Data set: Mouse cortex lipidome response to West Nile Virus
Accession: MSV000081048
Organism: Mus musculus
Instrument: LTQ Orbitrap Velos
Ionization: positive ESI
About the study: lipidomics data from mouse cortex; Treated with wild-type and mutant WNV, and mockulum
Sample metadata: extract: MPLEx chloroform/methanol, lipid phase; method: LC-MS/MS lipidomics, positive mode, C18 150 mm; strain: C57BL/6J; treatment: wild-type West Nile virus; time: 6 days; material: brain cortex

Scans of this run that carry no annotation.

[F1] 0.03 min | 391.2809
<279.105, 100> | <148.950, 91> | <113.076, 28> | <166.960, 20> | <261.103, 19> | <71.081, 7>

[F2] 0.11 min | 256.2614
<238.129, 100> | <239.131, 98> | <220.064, 25> | <214.957, 22> | <197.104, 21> | <200.052, 19> | <185.837, 16> | <213.097, 15>
<178.185, 15> | <161.088, 14> | <210.174, 13> | <212.096, 12> | <215.909, 11> | <221.141, 9> | <139.116, 9> | <201.174, 9>
<143.188, 9> | <136.167, 9> | <199.055, 8> | <226.284, 6> | <133.089, 6> | <125.963, 6> | <236.840, 6> | <213.953, 5>
<114.148, 5> | <211.111, 5> | <116.102, 5> | <73.971, 5>

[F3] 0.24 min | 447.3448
<288.974, 100> | <141.049, 57> | <431.057, 47> | <307.053, 44> | <99.001, 16> | <402.411, 11> | <149.015, 8> | <430.156, 8>
<429.154, 5> | <387.684, 4> | <411.854, 4> | <341.108, 3>

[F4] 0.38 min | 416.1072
<371.274, 100> | <330.819, 27> | <353.172, 26> | <399.147, 20> | <397.685, 11> | <239.097, 8> | <153.118, 7> | <175.026, 6>
<257.091, 6> | <165.022, 6> | <284.948, 5> | <283.231, 5> | <381.088, 5> | <271.223, 5> | <225.268, 5> | <327.000, 4>
<332.011, 4> | <183.174, 4> | <247.054, 4> | <295.114, 4> | <352.373, 3> | <207.183, 3> | <270.264, 3> | <387.993, 3>
<325.262, 3>

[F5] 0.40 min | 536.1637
<299.061, 100> | <281.050, 87> | <149.045, 79> | <344.976, 37> | <167.055, 16> | <415.036, 16> | <221.084, 15> | <341.018, 12>
<359.028, 12> | <223.063, 9> | <326.965, 9> | <225.043, 7> | <147.066, 5> | <239.095, 4> | <128.953, 3>

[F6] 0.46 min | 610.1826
<355.069, 100> | <221.084, 28> | <285.009, 28> | <149.045, 16> | <299.061, 15> | <281.051, 14> | <400.982, 11> | <415.037, 10>
<239.095, 9> | <418.996, 6> | <344.977, 4> | <266.999, 3>

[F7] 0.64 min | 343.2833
<231.055, 100> | <243.078, 60> | <119.019, 47> | <325.933, 28> | <280.217, 26> | <324.907, 25> | <240.211, 22> | <101.037, 12>
<269.317, 10> | <284.866, 8> | <113.150, 8> | <312.965, 7> | <227.017, 7> | <297.280, 7> | <300.832, 6> | <303.078, 5>
<299.928, 5> | <262.967, 5> | <214.877, 4> | <282.851, 4> | <199.225, 4> | <238.160, 4> | <185.138, 4> | <171.051, 3>
<277.316, 3> | <213.052, 3>

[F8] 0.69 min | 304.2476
<164.920, 100> | <218.865, 25> | <128.953, 20> | <304.244, 12> | <278.826, 9> | <99.924, 6> | <249.208, 6> | <277.825, 5>
<111.845, 4>

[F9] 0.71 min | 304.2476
<287.043, 100> | <258.717, 52> | <286.157, 26> | <113.128, 22> | <260.784, 17> | <195.073, 15> | <241.142, 13> | <106.021, 11>
<208.970, 11> | <276.047, 11> | <262.102, 9> | <168.970, 8> | <227.169, 7> | <174.046, 6> | <164.869, 5> | <131.037, 5>
<203.248, 4> | <244.212, 4>

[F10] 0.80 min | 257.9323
<241.098, 100> | <239.112, 31> | <240.175, 30> | <201.145, 27> | <212.239, 18> | <230.135, 16> | <169.030, 13> | <198.995, 13>
<183.219, 13> | <213.867, 13> | <223.256, 12> | <187.164, 10> | <184.172, 10> | <108.996, 9> | <113.112, 9> | <160.074, 9>
<212.878, 9> | <140.956, 9> | <185.042, 8> | <170.066, 8> | <194.174, 8> | <154.005, 7> | <123.112, 7> | <124.976, 4>
<117.126, 4> | <152.106, 3>

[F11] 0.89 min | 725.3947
<351.329, 100> | <708.110, 85> | <706.809, 40> | <639.716, 33> | <699.931, 32> | <682.273, 29> | <680.910, 26> | <690.458, 25>
<680.266, 25> | <333.359, 23> | <640.558, 22> | <662.680, 21> | <642.732, 15> | <625.403, 14> | <627.477, 14> | <283.074, 14>
<651.549, 14> | <598.520, 13> | <706.146, 12> | <609.300, 12> | <689.508, 10> | <664.577, 10> | <626.106, 10> | <699.092, 10>
<485.115, 10> | <526.678, 10> | <365.327, 9> | <540.459, 9>

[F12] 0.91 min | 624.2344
<295.037, 100> | <607.242, 87> | <369.139, 74> | <220.987, 67> | <606.550, 49> | <443.108, 13> | <516.388, 13> | <517.146, 12>
<579.235, 12> | <605.726, 10> | <567.384, 9> | <439.191, 8> | <538.908, 7> | <560.996, 6> | <615.881, 5> | <481.665, 5>
<239.056, 5> | <534.201, 5> | <238.045, 4> | <206.980, 4> | <580.237, 4> | <614.540, 4> | <445.059, 3> | <564.635, 3>
<507.381, 3>

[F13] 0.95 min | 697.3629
<679.983, 100> | <323.333, 81> | <599.548, 59> | <612.769, 38> | <680.642, 24> | <678.697, 22> | <652.444, 19> | <305.318, 19>
<667.834, 18> | <653.687, 17> | <340.056, 16> | <689.097, 14> | <661.192, 14> | <634.775, 14> | <651.416, 13> | <618.043, 11>
<688.343, 10> | <425.264, 9> | <610.677, 9> | <363.344, 8> | <602.693, 8> | <636.677, 8> | <611.821, 8> | <176.031, 8>
<422.032, 8> | <391.412, 8> | <669.304, 7> | <665.853, 7>

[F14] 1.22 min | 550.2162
<533.138, 100> | <369.103, 45> | <221.010, 29> | <295.181, 18> | <443.220, 16> | <531.865, 15> | <504.964, 6> | <506.888, 5>
<517.163, 4> | <442.422, 4> | <533.750, 4> | <445.340, 3> | <464.907, 3> | <486.670, 3> | <505.951, 3>

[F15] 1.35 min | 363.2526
<246.982, 100> | <99.101, 30> | <265.038, 25> | <148.978, 15> | <344.841, 12> | <345.843, 4> | <318.748, 4>

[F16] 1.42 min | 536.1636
<299.061, 100> | <281.051, 91> | <149.045, 76> | <415.036, 43> | <344.976, 25> | <359.027, 15> | <167.055, 15> | <221.084, 15>
<341.016, 12> | <223.063, 11> | <326.964, 7> | <239.094, 6> | <128.953, 5> | <225.042, 5> | <355.067, 3>

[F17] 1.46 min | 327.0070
<250.925, 100> | <174.892, 13> | <309.143, 12> | <269.057, 4> | <267.209, 3>

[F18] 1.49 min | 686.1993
<431.108, 100> | <429.052, 37> | <430.051, 35> | <668.997, 18> | <343.052, 13> | <354.935, 12> | <357.169, 11> | <667.787, 11>
<342.049, 8> | <641.389, 7> | <501.376, 7> | <642.448, 6> | <340.955, 6> | <649.858, 5> | <600.774, 4> | <373.200, 4>
<579.152, 4> | <545.747, 3> | <208.889, 3> | <601.624, 3> | <644.324, 3> | <282.142, 3> | <598.958, 3> | <595.035, 3>

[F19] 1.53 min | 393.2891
<149.091, 100> | <375.268, 100> | <149.967, 83> | <280.103, 71> | <281.210, 70> | <151.002, 61> | <348.023, 48> | <309.027, 37>
<348.934, 37> | <114.115, 32> | <262.120, 26> | <154.957, 26> | <167.988, 25> | <113.118, 22> | <376.985, 21> | <263.063, 20>
<333.161, 19> | <279.244, 18> | <209.057, 16> | <312.222, 14> | <167.022, 12> | <191.135, 12> | <310.882, 12> | <334.949, 11>
<168.950, 11> | <366.015, 11> | <111.139, 11> | <201.172, 11>

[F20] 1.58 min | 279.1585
<204.986, 100> | <261.095, 16> | <149.034, 14> | <166.981, 9> | <223.244, 4> | <251.174, 4> | <233.189, 4> | <262.203, 4>

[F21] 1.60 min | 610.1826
<355.069, 100> | <285.009, 30> | <221.084, 29> | <149.045, 17> | <281.050, 16> | <299.061, 15> | <239.095, 13> | <400.983, 12>
<415.034, 9> | <418.993, 7> | <344.975, 5> | <266.998, 4> | <167.055, 3>

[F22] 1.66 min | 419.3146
<275.013, 100> | <293.125, 54> | <127.035, 51> | <400.909, 14> | <148.907, 9> | <374.119, 8> | <401.996, 7> | <383.133, 5>
<358.925, 4> | <356.213, 4> | <328.943, 4> | <360.701, 4> | <374.870, 3> | <167.073, 3>

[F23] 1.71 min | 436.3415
<98.984, 100> | <210.950, 25> | <128.953, 14> | <212.947, 11> | <324.908, 5> | <208.953, 5> | <200.162, 5> | <375.095, 5>
<126.833, 5> | <138.959, 5> | <372.061, 4> | <254.267, 4>

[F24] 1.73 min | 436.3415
<391.255, 100> | <323.006, 14> | <324.833, 11> | <373.084, 5> | <390.364, 5> | <323.951, 4>

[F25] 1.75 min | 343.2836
<231.057, 100> | <240.189, 39> | <119.008, 38> | <324.919, 34> | <243.000, 31> | <325.993, 18> | <101.112, 10> | <306.779, 9>
<283.062, 8> | <203.134, 8> | <280.273, 8> | <301.733, 6> | <302.802, 5> | <272.885, 5> | <258.881, 4> | <177.178, 4>
<282.000, 3> | <222.052, 3>

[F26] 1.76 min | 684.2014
<359.028, 100> | <355.069, 75> | <341.017, 67> | <221.084, 47> | <149.045, 39> | <225.043, 35> | <429.089, 34> | <285.009, 24>
<239.094, 17> | <299.060, 13> | <281.051, 12> | <128.953, 10> | <418.989, 7> | <639.744, 7> | <346.835, 5> | <375.255, 5>
<160.809, 5> | <161.157, 5> | <486.469, 5> | <268.155, 5>

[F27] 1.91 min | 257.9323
<241.065, 100> | <240.077, 35> | <216.862, 23> | <185.074, 15> | <230.138, 12> | <157.094, 10> | <173.159, 9> | <212.064, 8>
<186.049, 7> | <107.080, 7> | <239.176, 6> | <214.070, 5> | <146.037, 5> | <168.036, 5> | <235.018, 5> | <113.004, 5>
<107.948, 4> | <216.025, 4> | <88.081, 4> | <159.133, 4> | <208.037, 3> | <221.096, 3> | <198.090, 3> | <215.206, 3>

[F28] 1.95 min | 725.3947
<708.121, 100> | <351.401, 86> | <680.542, 63> | <662.749, 36> | <340.043, 32> | <627.653, 26> | <681.321, 23> | <640.366, 20>
<333.293, 20> | <620.033, 19> | <605.411, 16> | <681.925, 14> | <684.986, 12> | <706.703, 12> | <597.198, 11> | <671.466, 11>
<666.370, 11> | <664.657, 10> | <539.800, 10> | <692.114, 9> | <639.362, 8> | <663.695, 8> | <551.845, 8> | <689.212, 8>
<601.790, 8> | <634.956, 7> | <585.454, 6> | <609.254, 6>

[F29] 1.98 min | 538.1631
<521.108, 100> | <505.103, 31> | <283.004, 13> | <281.038, 8>

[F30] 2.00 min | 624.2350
<607.137, 100> | <220.957, 82> | <369.072, 75> | <295.033, 68> | <605.960, 28> | <443.051, 17> | <538.891, 13> | <517.244, 10>
<207.117, 8> | <439.343, 6> | <296.010, 5> | <539.777, 5> | <580.766, 5> | <542.998, 4> | <515.560, 4> | <484.039, 4>
<590.689, 4> | <561.283, 3>

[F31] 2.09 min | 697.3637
<323.375, 100> | <680.340, 89> | <634.505, 55> | <679.104, 46> | <652.851, 29> | <599.539, 27> | <653.713, 26> | <512.461, 24>
<611.849, 19> | <607.605, 17> | <610.604, 17> | <561.364, 17> | <665.469, 15> | <340.027, 15> | <638.773, 14> | <608.908, 14>
<614.775, 12> | <669.406, 12> | <689.211, 12> | <612.708, 11> | <663.458, 11> | <249.151, 11> | <618.112, 10> | <662.716, 9>
<593.057, 9> | <324.736, 9> | <551.655, 8> | <636.671, 8>

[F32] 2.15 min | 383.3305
<365.211, 100> | <339.021, 29> | <366.154, 26> | <338.327, 19> | <284.883, 19> | <243.098, 17> | <320.857, 13> | <267.098, 11>
<247.265, 10> | <159.103, 9> | <320.042, 9> | <157.139, 9> | <299.351, 8> | <185.017, 7> | <231.259, 7> | <191.172, 7>
<229.148, 7> | <163.118, 7> | <271.119, 6> | <249.134, 6> | <341.737, 5> | <149.065, 5> | <259.112, 5> | <275.321, 5>
<161.108, 5> | <325.123, 5> | <354.769, 4> | <213.134, 4>

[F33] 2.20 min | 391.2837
<279.084, 100> | <148.945, 86> | <113.058, 26> | <260.985, 22> | <166.940, 18> | <71.079, 7>

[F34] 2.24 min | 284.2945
<284.297, 100> | <267.252, 60> | <249.302, 50> | <238.997, 34> | <242.976, 10> | <248.252, 8> | <228.103, 6> | <156.146, 6>
<254.180, 6> | <221.260, 6> | <223.057, 4> | <184.811, 4> | <116.003, 3> | <230.171, 3> | <182.197, 3> | <72.072, 3>
<172.195, 3> | <242.176, 3> | <207.202, 3> | <110.057, 3> | <99.937, 3> | <200.070, 3> | <186.214, 2> | <93.066, 2>
<137.028, 2> | <166.932, 2> | <123.942, 2> | <151.062, 2>

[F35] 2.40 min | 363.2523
<247.028, 100> | <99.065, 25> | <344.948, 20> | <265.095, 20> | <148.945, 19> | <345.904, 5>

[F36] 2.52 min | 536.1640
<299.061, 100> | <281.051, 99> | <149.045, 74> | <415.036, 41> | <344.975, 29> | <167.055, 16> | <359.028, 16> | <221.084, 12>
<341.016, 12> | <223.063, 12> | <326.964, 7> | <355.068, 6> | <147.065, 5> | <239.093, 5> | <225.042, 4>

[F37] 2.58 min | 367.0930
<308.902, 100> | <349.089, 52> | <340.127, 49> | <268.846, 45> | <117.030, 22> | <233.079, 14> | <174.959, 13> | <224.024, 11>
<321.993, 10> | <331.268, 9> | <151.145, 8> | <291.190, 8> | <286.900, 8> | <297.258, 7> | <307.361, 6> | <278.317, 6>
<325.200, 6> | <323.212, 6> | <266.136, 5> | <219.169, 4> | <213.115, 4> | <303.197, 4> | <349.961, 3> | <189.123, 3>
<153.147, 3> | <251.083, 3> | <295.273, 3> | <303.858, 3>

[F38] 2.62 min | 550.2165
<533.013, 100> | <369.166, 44> | <220.988, 32> | <443.155, 25> | <295.097, 18> | <533.687, 10> | <531.656, 9> | <407.009, 7>
<451.919, 7> | <517.074, 6> | <505.103, 6> | <487.199, 5> | <408.029, 5> | <406.087, 5> | <325.213, 4> | <281.182, 3>

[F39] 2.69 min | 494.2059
<449.074, 100> | <338.378, 30> | <476.253, 11> | <477.301, 7> | <436.187, 6> | <431.290, 5>

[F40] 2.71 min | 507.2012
<489.330, 100> | <462.323, 71> | <461.478, 48> | <364.199, 33> | <446.523, 30> | <496.001, 28> | <444.318, 28> | <490.285, 22>
<471.336, 19> | <445.289, 17> | <498.935, 17> | <418.156, 15> | <293.255, 15> | <347.324, 15> | <427.015, 15> | <311.175, 15>
<479.131, 14> | <449.320, 14> | <488.240, 12> | <352.216, 12> | <169.037, 11> | <243.030, 11> | <430.280, 10> | <419.342, 10>
<362.139, 9> | <431.267, 9> | <384.277, 9> | <398.031, 9>

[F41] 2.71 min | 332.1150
<290.247, 100> | <248.201, 20> | <98.984, 6> | <209.179, 5> | <245.809, 5> | <204.819, 4>

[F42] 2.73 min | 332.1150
<290.193, 100> | <314.101, 86> | <287.052, 75> | <189.040, 26> | <269.113, 26> | <315.263, 21> | <253.068, 19> | <323.278, 19>
<286.070, 13> | <297.110, 12> | <211.975, 12> | <276.110, 12> | <200.177, 11> | <227.111, 10> | <296.278, 9> | <188.194, 7>
<273.250, 7> | <255.193, 7> | <228.220, 7> | <300.008, 6> | <298.020, 5> | <288.191, 5> | <177.046, 5> | <141.945, 5>
<99.100, 4> | <272.149, 4> | <169.102, 4> | <126.026, 4>

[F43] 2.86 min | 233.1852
<215.162, 100> | <188.074, 79> | <151.114, 16> | <216.026, 15> | <172.063, 12> | <187.027, 9> | <205.229, 8> | <145.094, 7>
<84.989, 6>

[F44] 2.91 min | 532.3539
<375.171, 100> | <431.234, 82> | <487.296, 28> | <532.353, 5> | <319.108, 4>

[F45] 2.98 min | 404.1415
<386.238, 100> | <358.738, 54> | <387.178, 46> | <385.270, 25> | <368.308, 22> | <256.020, 18> | <250.192, 17> | <343.361, 15>
<187.148, 15> | <269.143, 15> | <348.176, 13> | <331.894, 13> | <341.058, 13> | <395.355, 10> | <369.270, 10> | <270.252, 10>
<366.181, 9> | <202.141, 9> | <325.295, 8> | <328.083, 8> | <273.146, 8> | <327.153, 8> | <334.341, 8> | <279.257, 7>
<257.062, 7> | <268.121, 6> | <292.357, 6> | <322.233, 6>

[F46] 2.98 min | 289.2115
<106.086, 100> | <228.204, 43> | <107.089, 32> | <289.210, 8> | <227.200, 6> | <271.246, 5> | <109.101, 4> | <271.168, 4>
<272.128, 4>

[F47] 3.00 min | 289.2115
<244.064, 100> | <106.055, 31> | <271.125, 28> | <228.270, 19> | <272.106, 10> | <88.032, 7> | <227.176, 7> | <261.120, 5>
<242.947, 5> | <226.172, 4> | <244.890, 4> | <247.212, 3> | <257.149, 3>

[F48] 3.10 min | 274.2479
<256.131, 100> | <257.322, 61> | <201.193, 52> | <239.197, 30> | <238.018, 29> | <173.158, 25> | <225.104, 21> | <246.106, 20>
<228.289, 17> | <155.119, 15> | <213.992, 15> | <207.063, 10> | <210.080, 9> | <189.030, 8> | <257.932, 8> | <93.065, 7>
<196.025, 7> | <137.988, 6> | <242.100, 6> | <194.128, 5> | <185.110, 4>

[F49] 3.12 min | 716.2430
<268.036, 100> | <699.516, 65> | <708.042, 24> | <698.521, 19> | <686.028, 9> | <575.295, 6> | <697.516, 6> | <671.517, 6>
<680.422, 5> | <681.447, 4> | <235.113, 4> | <655.175, 4> | <563.110, 3> | <653.612, 3>

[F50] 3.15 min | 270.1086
<136.062, 100> | <137.065, 33> | <270.109, 17> | <138.068, 11>

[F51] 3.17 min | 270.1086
<135.975, 100> | <137.063, 54> | <137.993, 24> | <252.212, 6> | <253.159, 5> | <210.157, 3>
